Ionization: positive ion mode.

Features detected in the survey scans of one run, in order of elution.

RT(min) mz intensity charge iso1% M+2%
4.62 370.243 6.0e1 - - -
4.63 163.132 5.8e1 - - -
4.63 481.217 4.6e1 - - -
4.63 158.001 2.7e1 - - -
4.63 481.228 6.9e1 - - -
4.63 607.162 5.0e1 - - -
4.63 111.022 3.2e1 - - -
4.65 478.111 6.1e1 - - -
4.65 316.059 4.9e1 - - -
4.65 554.224 4.0e1 - - -
4.65 143.110 2.6e1 - - -
4.66 263.151 5.2e1 - - -
4.66 193.086 3.4e1 - - -
4.67 317.072 6.0e1 - - -
4.67 137.061 6.0e1 - - -
4.67 298.050 4.3e1 - - -
4.67 610.187 3.9e1 - - -
4.67 268.037 2.7e1 - - -
4.67 479.205 2.7e1 - - -
4.68 597.163 2.9e1 - - -
4.68 836.935 1.9e1 - - -
4.68 344.258 5.7e1 - - -
4.68 790.220 1.6e1 - - -
4.69 667.183 4.8e1 - - -
4.70 313.145 6.7e1 - - -
4.70 540.237 5.5e1 - - -
4.70 128.950 3.1e1 - - -
4.70 102.013 1.5e1 - - -
4.72 263.098 3.4e1 - - -
4.74 557.166 6.7e1 - - -
4.74 735.893 3.9e1 - - -
4.74 504.187 1.3e1 - - -
4.74 448.100 3.2e1 - - -
4.74 287.052 2.6e1 - - -
4.75 963.272 2.7e1 - - -
4.76 656.189 4.8e1 - - -
4.77 437.991 3.1e1 - - -
4.78 479.121 6.5e1 - - -
4.78 464.966 1.7e1 - - -
4.78 112.015 1.3e1 - - -
